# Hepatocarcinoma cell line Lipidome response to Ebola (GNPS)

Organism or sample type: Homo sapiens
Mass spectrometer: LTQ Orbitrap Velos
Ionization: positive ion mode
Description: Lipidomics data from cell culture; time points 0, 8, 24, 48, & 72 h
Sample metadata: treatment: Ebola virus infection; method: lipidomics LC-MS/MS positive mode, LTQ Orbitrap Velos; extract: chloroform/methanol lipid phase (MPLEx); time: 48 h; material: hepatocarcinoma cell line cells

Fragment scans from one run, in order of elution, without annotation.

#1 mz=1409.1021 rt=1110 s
- 703.6657[80]
- 704.6647[29]
- 705.6784[20]
- 706.5958[79]
- 717.6559[4]
- 720.6472[8]
- 886.8147[10]
- 887.7638[22]
- 888.8763[27]
- 889.6937[100]

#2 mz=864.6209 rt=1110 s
- 679.6003[100]
- 733.6018[11]
- 806.7104[71]
- 846.7953[8]

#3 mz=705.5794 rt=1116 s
- 184.0733[100]
- 185.0769[26]
- 186.0777[11]

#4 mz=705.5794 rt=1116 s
- 184.0698[100]
- 185.0729[29]
- 186.0829[11]
- 686.6881[5]
- 687.7783[13]

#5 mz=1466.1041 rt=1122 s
- 732.7955[84]
- 733.6603[100]
- 734.5797[30]
- 746.7069[11]
- 747.7012[15]
- 748.6974[5]
- 916.7915[6]

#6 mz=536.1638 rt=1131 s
- 147.0660[10]
- 149.0451[63]
- 167.0557[10]
- 221.0848[15]
- 223.0641[11]
- 225.0435[6]
- 239.0954[5]
- 281.0516[100]
- 299.0623[88]
- 326.9664[15]
- 341.0183[15]
- 344.9771[29]
- 359.0292[14]
- 415.0376[40]

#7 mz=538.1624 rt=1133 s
- 147.0657[18]
- 149.0449[100]
- 151.0415[27]
- 167.0556[16]
- 221.0846[17]
- 281.0513[86]
- 282.0515[41]
- 283.0485[95]
- 299.0619[74]
- 300.0623[39]
- 301.0591[92]
- 328.9635[18]
- 343.0153[21]
- 344.9763[14]
- 346.9741[33]
- 361.0264[19]
- 416.0370[16]
- 417.0351[83]

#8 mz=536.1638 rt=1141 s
- 147.0657[10]
- 149.0449[57]
- 167.0556[10]
- 221.0845[14]
- 223.0638[11]
- 239.0950[5]
- 281.0512[100]
- 299.0619[90]
- 326.9660[11]
- 341.0179[15]
- 344.9767[22]
- 359.0286[14]
- 415.0370[54]

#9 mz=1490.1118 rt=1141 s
- 732.6446[95]
- 733.6290[61]
- 746.6456[13]
- 747.6339[10]
- 758.6551[100]
- 759.6218[78]
- 772.6406[14]
- 773.6693[10]
- 915.6914[5]
- 916.7456[5]
- 941.6758[5]
- 1432.0952[6]

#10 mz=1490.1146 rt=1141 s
- 732.6401[90]
- 746.6390[13]
- 758.6545[100]
- 772.6637[14]
- 915.7017[6]
- 941.7450[5]
- 1431.1649[5]

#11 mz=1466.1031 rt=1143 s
- 732.7296[82]
- 733.5917[100]
- 734.5089[30]
- 746.6509[12]
- 747.6296[14]
- 748.6130[4]
- 916.6810[6]

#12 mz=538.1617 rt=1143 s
- 147.0657[17]
- 149.0448[100]
- 151.0416[23]
- 167.0552[15]
- 221.0850[15]
- 281.0512[89]
- 282.0521[39]
- 283.0482[94]
- 299.0616[67]
- 300.0622[40]
- 301.0590[86]
- 328.9635[19]
- 343.0154[18]
- 344.9763[14]
- 346.9746[33]
- 361.0267[22]
- 416.0352[13]
- 417.0344[69]

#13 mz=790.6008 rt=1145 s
- 605.6295[29]
- 649.6061[100]
- 732.6389[14]

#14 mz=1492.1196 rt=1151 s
- 732.6339[73]
- 733.6392[88]
- 734.6304[31]
- 746.6416[11]
- 747.6320[17]
- 748.6536[5]
- 758.6375[75]
- 759.6559[100]
- 760.6310[36]
- 772.6868[10]
- 773.6940[16]
- 774.6660[5]
- 916.7838[5]
- 942.7551[5]
- 1433.1647[5]

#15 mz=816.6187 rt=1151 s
- 629.6098[10]
- 630.6838[14]
- 631.6123[100]
- 675.5535[17]
- 758.6025[30]

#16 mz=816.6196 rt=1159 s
- 630.7313[8]
- 631.6874[40]
- 675.6915[14]
- 758.6612[100]

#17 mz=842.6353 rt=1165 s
- 655.7942[4]
- 656.7162[4]
- 657.6539[38]
- 783.6754[18]
- 784.6900[100]

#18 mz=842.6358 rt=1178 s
- 655.6352[8]
- 656.8420[16]
- 657.6818[100]
- 701.6747[6]
- 783.5920[12]
- 784.6732[21]

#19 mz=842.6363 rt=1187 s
- 655.7417[5]
- 656.8922[13]
- 657.6613[100]
- 701.5985[40]
- 783.5885[5]
- 784.6644[37]

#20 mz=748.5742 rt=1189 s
- 184.0678[100]
- 185.0386[23]
- 186.0675[6]
- 623.5999[7]
- 624.5386[14]

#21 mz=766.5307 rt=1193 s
- 184.0734[100]
- 339.2895[11]
- 625.5190[21]

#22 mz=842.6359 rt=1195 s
- 656.7545[8]
- 657.6819[100]
- 701.5849[14]
- 784.7134[68]

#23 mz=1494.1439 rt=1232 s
- 734.6425[95]
- 735.6347[60]
- 748.6508[12]
- 749.6555[10]
- 760.6693[100]
- 761.6560[71]
- 774.6959[17]
- 775.6812[11]
- 917.8475[5]
- 943.7297[5]
- 944.8302[5]
- 1436.2560[7]

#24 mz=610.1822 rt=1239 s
- 149.0449[15]
- 221.0845[29]
- 239.0951[11]
- 266.9991[9]
- 281.0513[17]
- 285.0098[25]
- 299.0619[16]
- 355.0702[100]
- 400.9848[14]
- 415.0369[10]
- 418.9951[5]

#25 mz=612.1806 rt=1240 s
- 149.0450[27]
- 221.0845[40]
- 222.0849[12]
- 223.0809[14]
- 239.0951[16]
- 266.9995[9]
- 281.0512[18]
- 283.0487[13]
- 285.0097[29]
- 286.0102[13]
- 287.0069[19]
- 299.0620[18]
- 301.0592[12]
- 355.0704[78]
- 356.0709[59]
- 357.0678[100]
- 402.9829[18]
- 417.0354[12]

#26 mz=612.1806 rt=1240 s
- 221.1613[6]
- 281.0780[5]
- 283.0722[4]
- 355.1070[61]
- 356.1120[56]
- 357.0882[100]
- 373.1512[5]
- 579.1419[8]
- 595.1434[4]

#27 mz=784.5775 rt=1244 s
- 600.5245[16]
- 601.5082[5]
- 723.7182[12]
- 724.5532[100]
- 725.5150[28]

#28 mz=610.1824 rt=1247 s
- 149.0449[16]
- 221.0845[30]
- 239.0952[13]
- 266.9990[8]
- 281.0512[18]
- 285.0098[26]
- 299.0619[15]
- 344.9767[4]
- 355.0703[100]
- 400.9848[14]
- 415.0370[10]
- 418.9955[5]

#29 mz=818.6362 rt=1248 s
- 184.0614[7]
- 504.3978[4]
- 633.6794[20]
- 677.5651[100]
- 760.6166[38]

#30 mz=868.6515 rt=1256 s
- 504.4249[16]
- 586.4122[5]
- 683.7298[32]
- 808.6476[18]
- 809.8058[4]
- 810.6902[100]

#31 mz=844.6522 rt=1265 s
- 659.6353[47]
- 703.6412[100]
- 786.6977[18]

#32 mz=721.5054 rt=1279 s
- 184.1197[34]
- 361.2025[13]
- 366.3861[12]
- 437.2699[10]
- 523.5161[10]
- 530.5444[14]
- 531.7231[10]
- 577.4159[14]
- 579.6705[48]
- 580.6516[100]
- 591.4848[26]
- 596.8431[39]
- 597.5560[17]
- 627.6440[21]
- 661.5261[14]
- 663.6326[34]
- 685.6199[11]
- 703.7101[59]

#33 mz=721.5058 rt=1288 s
- 102.1405[4]
- 184.0731[100]
- 185.0766[27]
- 186.0779[18]
- 261.2504[4]
- 300.3593[4]
- 345.6638[5]
- 456.7655[4]
- 475.7040[5]
- 658.0823[4]

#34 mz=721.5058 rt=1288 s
- 184.0378[100]
- 185.1535[31]
- 186.1511[20]
- 284.2951[9]
- 371.4203[10]
- 479.2750[12]
- 480.3905[13]
- 574.6546[8]
- 575.6897[7]
- 578.6322[12]
- 579.7100[16]
- 580.6064[79]
- 581.2189[11]
- 591.5146[9]
- 596.7404[15]
- 686.5229[8]
- 703.3196[11]
- 704.8946[8]

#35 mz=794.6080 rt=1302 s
- 184.0562[75]
- 526.4004[9]
- 652.9680[8]
- 653.6630[100]
- 734.6745[10]
- 735.6591[7]
- 750.7370[5]
- 751.6138[16]

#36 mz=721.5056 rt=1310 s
- 184.0738[100]
- 185.1290[9]
- 369.3631[4]
- 464.2908[4]
- 465.3111[7]
- 521.3458[4]
- 533.3488[11]
- 574.5897[7]
- 580.5701[10]
- 591.4089[9]
- 597.5509[6]
- 660.3453[4]
- 661.5252[13]
- 663.6641[11]
- 702.7368[6]
- 703.6407[20]
- 704.6005[8]

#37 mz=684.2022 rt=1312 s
- 147.0658[6]
- 149.0451[33]
- 207.0327[7]
- 221.0847[49]
- 223.0640[8]
- 225.0433[32]
- 239.0953[18]
- 266.9992[7]
- 281.0515[19]
- 285.0099[23]
- 299.0621[16]
- 341.0182[100]
- 355.0706[76]
- 359.0290[96]
- 400.9852[18]
- 418.9958[7]
- 429.0890[44]
- 475.0041[8]

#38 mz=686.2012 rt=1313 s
- 149.0449[69]
- 221.0845[72]
- 223.0794[23]
- 225.0433[59]
- 239.0951[28]
- 285.0099[34]
- 299.0621[22]
- 341.0177[100]
- 342.0183[53]
- 343.0157[99]
- 355.0704[62]
- 356.0708[38]
- 357.0679[64]
- 359.0288[95]
- 360.0289[57]
- 361.0264[98]
- 429.0892[23]
- 431.0871[40]

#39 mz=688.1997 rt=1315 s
- 149.0451[47]
- 221.0842[41]
- 223.0810[33]
- 225.0435[32]
- 341.0180[32]
- 342.0180[40]
- 343.0155[100]
- 344.0157[42]
- 345.0144[35]
- 356.0707[26]
- 357.0683[65]
- 358.0677[29]
- 359.0339[37]
- 360.0291[35]
- 361.0263[92]
- 362.0268[40]
- 363.0242[39]
- 431.0874[36]

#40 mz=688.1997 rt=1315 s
- 341.1240[5]
- 342.0954[5]
- 343.1009[10]
- 344.1312[8]
- 345.1313[7]
- 355.1448[6]
- 356.0914[8]
- 357.0983[18]
- 358.1833[8]
- 359.1374[12]
- 429.1364[16]
- 430.1360[23]
- 431.1223[100]
- 432.1374[55]
- 433.1315[80]

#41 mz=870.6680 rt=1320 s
- 685.7421[23]
- 811.5455[7]
- 812.7469[100]

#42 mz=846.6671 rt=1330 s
- 146.9824[5]
- 184.0734[100]
- 504.3422[10]
- 506.3587[7]
- 663.5911[12]
- 705.5789[7]

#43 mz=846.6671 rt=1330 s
- 184.1494[8]
- 504.3997[8]
- 506.4863[5]
- 575.6147[6]
- 661.7626[32]
- 663.6671[4]
- 705.6664[100]
- 786.6783[13]
- 787.6686[29]
- 788.7168[99]
- 803.5215[5]
- 810.7994[7]
- 811.7350[4]

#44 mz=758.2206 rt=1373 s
- 147.0658[13]
- 149.0450[75]
- 167.0556[12]
- 184.0737[13]
- 221.0846[52]
- 225.0433[35]
- 239.0952[19]
- 281.0514[100]
- 285.0099[19]
- 299.0621[88]
- 326.9663[11]
- 341.0181[73]
- 344.9769[23]
- 355.0705[47]
- 359.0289[66]
- 415.0373[58]
- 429.0890[14]
- 475.0035[7]

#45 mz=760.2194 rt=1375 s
- 149.0449[89]
- 184.0735[100]
- 221.0844[54]
- 225.0431[37]
- 281.0512[80]
- 282.0517[33]
- 283.0487[37]
- 299.0620[77]
- 300.0619[29]
- 301.0593[32]
- 341.0177[48]
- 343.0158[38]
- 355.0701[33]
- 359.0286[47]
- 360.0299[24]
- 361.0266[37]
- 415.0367[30]
- 417.0352[39]

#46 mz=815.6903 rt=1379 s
- 184.0589[100]
- 185.0063[22]
- 186.0382[8]
- 796.6487[5]
- 797.7108[14]

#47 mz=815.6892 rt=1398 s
- 184.0615[100]
- 185.0430[26]
- 186.0659[8]
- 797.7822[29]

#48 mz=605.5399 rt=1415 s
- 135.1544[13]
- 149.1503[11]
- 151.1370[8]
- 247.2861[28]
- 248.2664[26]
- 265.2722[100]
- 266.2785[92]
- 321.2790[16]
- 322.3211[19]
- 339.3598[27]
- 340.3349[35]
- 348.3529[11]
- 368.3636[8]
- 512.5889[7]
- 530.5647[37]
- 548.5768[10]
- 586.6462[29]
- 587.6600[11]

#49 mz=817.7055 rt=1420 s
- 184.0684[100]
- 185.0686[27]
- 186.0883[8]
- 799.9354[12]

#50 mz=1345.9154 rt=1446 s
- 711.6490[27]
- 780.6204[25]
- 807.6622[48]
- 822.5306[26]
- 899.4810[21]
- 949.1163[21]
- 997.9094[41]
- 1072.0963[21]
- 1088.9939[20]
- 1157.3854[23]
- 1191.8333[21]
- 1218.4376[22]
- 1261.0060[48]
- 1283.1371[29]
- 1300.3044[22]
- 1301.9615[47]
- 1303.0236[30]
- 1327.7679[100]

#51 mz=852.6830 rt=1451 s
- 184.0904[41]
- 711.7827[13]
- 792.8283[100]
- 793.7994[75]

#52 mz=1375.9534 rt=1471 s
- 547.5002[49]
- 548.4956[49]
- 575.7950[37]
- 577.6454[100]
- 796.7198[23]
- 841.6270[20]
- 923.4014[17]
- 1003.2001[35]
- 1015.9456[20]
- 1068.3517[19]
- 1106.5286[30]
- 1136.9363[20]
- 1176.2759[15]
- 1180.7942[22]
- 1312.3099[17]
- 1339.9974[17]
- 1357.1771[38]
- 1358.1830[91]

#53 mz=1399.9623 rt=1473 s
- 547.5752[15]
- 548.6172[20]
- 549.6106[19]
- 573.6277[14]
- 575.6814[27]
- 576.5909[31]
- 577.5948[27]
- 578.6925[12]
- 821.6744[27]
- 822.5845[60]
- 823.5828[100]
- 824.6470[51]
- 825.5918[15]
- 849.6726[21]
- 850.6935[70]
- 851.6080[90]
- 852.7269[60]
- 853.6810[12]

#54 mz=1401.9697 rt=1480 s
- 565.0801[75]
- 577.7491[58]
- 807.3704[73]
- 808.4960[100]
- 809.6124[51]
- 821.3810[49]
- 825.6995[35]
- 826.5702[76]
- 836.4738[51]
- 848.5940[72]
- 849.7350[34]
- 854.6122[38]
- 989.3606[36]
- 1125.7871[37]
- 1341.1398[49]
- 1357.3759[37]
- 1383.1792[71]
- 1384.1755[43]

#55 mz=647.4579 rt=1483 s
- 147.1172[1]
- 189.1643[1]
- 291.1149[1]
- 347.1778[5]
- 348.1810[1]
- 385.2302[2]
- 403.2406[1]
- 441.2927[14]
- 442.2957[3]
- 591.3973[4]
- 592.4009[1]
- 647.4593[100]

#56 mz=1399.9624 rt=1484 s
- 565.2355[100]
- 576.6308[33]
- 577.5773[28]
- 593.3493[29]
- 793.5049[29]
- 807.6035[76]
- 819.5081[47]
- 821.5099[28]
- 822.4449[35]
- 823.7444[46]
- 824.6674[43]
- 835.4321[56]
- 837.5227[29]
- 847.5170[56]
- 850.5321[34]
- 851.5938[53]
- 852.6312[39]
- 1382.3574[27]

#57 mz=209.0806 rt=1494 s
- 149.0533[96]
- 166.9937[54]
- 182.2140[6]
- 191.0300[100]

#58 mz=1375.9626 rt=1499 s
- 526.0347[22]
- 577.6536[37]
- 580.3180[17]
- 748.6005[36]
- 796.5472[41]
- 798.6337[21]
- 799.6772[20]
- 825.7537[18]
- 827.4282[19]
- 851.5774[21]
- 852.6774[19]
- 854.6289[99]
- 1062.6003[18]
- 1256.4791[17]
- 1286.0465[27]
- 1340.5404[22]
- 1357.2209[82]
- 1358.1863[100]

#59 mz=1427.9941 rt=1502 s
- 575.5932[19]
- 576.5599[23]
- 577.5192[25]
- 578.6530[8]
- 601.6576[5]
- 605.6267[7]
- 822.5621[8]
- 823.4810[10]
- 824.5651[7]
- 834.4990[6]
- 835.4595[7]
- 849.5990[20]
- 850.5238[60]
- 851.5519[100]
- 852.5521[65]
- 853.6273[14]
- 878.6011[11]
- 879.6459[9]

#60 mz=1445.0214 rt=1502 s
- 565.3189[26]
- 575.7252[29]
- 847.4910[61]
- 849.3571[62]
- 850.4210[25]
- 851.5916[97]
- 852.5009[66]
- 853.5122[46]
- 869.5806[45]
- 870.5787[38]
- 871.5447[100]
- 875.5870[31]
- 879.6377[34]
- 1163.0934[29]
- 1191.3123[26]
- 1413.4055[24]
- 1423.9308[54]
- 1427.2842[37]

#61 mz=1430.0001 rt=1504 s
- 575.5237[39]
- 576.5365[33]
- 602.3600[51]
- 835.6183[34]
- 836.5844[44]
- 837.5590[58]
- 847.4678[29]
- 849.5607[49]
- 851.7545[57]
- 852.7112[100]
- 853.6256[81]
- 854.6332[59]
- 867.5018[40]
- 880.6476[51]
- 883.5999[37]
- 1199.2872[36]
- 1411.1672[38]
- 1412.2849[76]

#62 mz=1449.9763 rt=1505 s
- 573.5212[7]
- 575.5457[32]
- 601.5577[32]
- 603.6000[8]
- 831.5312[4]
- 847.5569[23]
- 849.5146[92]
- 857.5420[5]
- 875.5380[100]
- 877.5713[23]

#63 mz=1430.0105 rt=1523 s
- 575.6656[19]
- 576.7487[26]
- 577.6168[28]
- 578.5776[34]
- 579.6063[19]
- 603.7266[6]
- 824.4906[6]
- 835.6324[10]
- 849.9077[17]
- 850.6602[44]
- 851.6333[71]
- 852.6827[100]
- 853.7039[83]
- 854.7482[29]
- 855.5770[10]
- 879.6307[8]
- 880.7571[8]
- 1412.5001[7]

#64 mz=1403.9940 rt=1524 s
- 551.6295[26]
- 575.4288[25]
- 577.6913[46]
- 578.5895[35]
- 579.5566[38]
- 824.6135[53]
- 825.5676[84]
- 826.6179[59]
- 852.5435[71]
- 853.5431[100]
- 854.5327[84]
- 855.5909[30]
- 1316.0481[17]
- 1343.5459[20]
- 1357.3446[17]
- 1384.8760[27]
- 1386.1088[49]
- 1394.0835[18]

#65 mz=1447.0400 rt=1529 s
- 575.0876[13]
- 843.5687[13]
- 849.6022[21]
- 850.5037[24]
- 851.5367[35]
- 852.7478[16]
- 853.6533[69]
- 854.6315[42]
- 871.5654[100]
- 872.5503[68]
- 873.6743[14]
- 878.3839[16]
- 881.5966[18]
- 1189.9462[22]
- 1192.2294[16]
- 1386.4960[23]
- 1428.3765[33]
- 1429.3612[23]

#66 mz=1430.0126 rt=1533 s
- 553.1799[14]
- 567.2687[20]
- 575.6663[12]
- 576.6391[26]
- 577.5775[29]
- 578.6182[26]
- 835.5841[45]
- 849.5668[46]
- 850.6349[37]
- 851.7413[100]
- 852.6854[75]
- 853.6597[100]
- 854.7051[45]
- 867.6316[17]
- 1173.1708[16]
- 1370.4283[15]
- 1411.4010[16]
- 1412.3439[45]

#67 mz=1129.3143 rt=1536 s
- 149.0449[94]
- 221.0845[100]
- 225.0432[87]
- 239.0955[38]
- 281.0513[88]
- 282.0513[25]
- 285.0099[59]
- 299.0620[82]
- 300.0606[22]
- 341.0179[83]
- 342.0175[27]
- 343.0168[23]
- 355.0707[88]
- 356.0712[35]
- 357.0677[31]
- 359.0287[71]
- 360.0298[26]
- 415.0367[26]

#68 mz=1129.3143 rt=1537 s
- 149.0450[80]
- 221.0845[100]
- 222.0843[21]
- 225.0430[71]
- 239.0949[43]
- 281.0514[79]
- 282.0509[20]
- 285.0100[49]
- 299.0614[59]
- 300.0607[25]
- 341.0181[69]
- 342.0183[25]
- 344.9764[18]
- 355.0706[76]
- 356.0699[36]
- 359.0290[65]
- 360.0289[24]
- 400.9836[24]

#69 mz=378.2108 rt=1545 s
- 97.0655[36]
- 99.0985[30]
- 100.9988[15]
- 111.0701[13]
- 113.0541[18]
- 123.1243[26]
- 140.9825[19]
- 157.1484[30]
- 195.0804[12]
- 248.0781[22]
- 262.2513[14]
- 318.2315[33]
- 319.2231[13]
- 334.2301[15]
- 343.1854[24]
- 359.3978[22]
- 360.3498[100]
- 361.2137[62]

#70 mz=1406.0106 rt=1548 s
- 579.6075[15]
- 827.6029[32]
- 854.6078[15]
- 1123.5900[23]
- 1150.1089[15]
- 1152.1094[24]
- 1265.4510[20]
- 1321.0314[26]
- 1345.2892[36]
- 1346.3754[49]
- 1348.1794[19]
- 1361.1504[24]
- 1369.9049[18]
- 1384.7058[20]
- 1387.3041[22]
- 1388.2952[100]
- 1389.1997[64]
- 1396.9832[28]

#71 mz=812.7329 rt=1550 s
- 513.4575[9]
- 539.5485[50]
- 541.4824[100]
- 549.4949[16]
- 567.4795[6]
- 795.7277[5]

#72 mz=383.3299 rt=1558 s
- 107.1378[5]
- 123.0978[5]
- 137.0740[5]
- 157.1367[8]
- 163.1685[10]
- 171.1517[5]
- 239.1846[8]
- 245.2466[6]
- 247.2449[9]
- 253.2467[11]
- 255.2027[5]
- 267.2884[4]
- 271.2774[5]
- 285.3224[5]
- 295.2573[7]
- 323.2119[14]
- 327.0849[23]
- 365.3253[100]

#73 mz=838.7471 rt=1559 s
- 493.4610[7]
- 539.4833[100]
- 541.4554[58]
- 565.5056[32]
- 567.4814[61]
- 575.5251[25]
- 761.5734[5]
- 779.7360[7]
- 791.5681[7]
- 820.9290[4]
- 821.7140[16]

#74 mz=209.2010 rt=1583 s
- 148.9974[100]
- 167.0318[54]
- 182.2191[8]
- 190.9981[85]
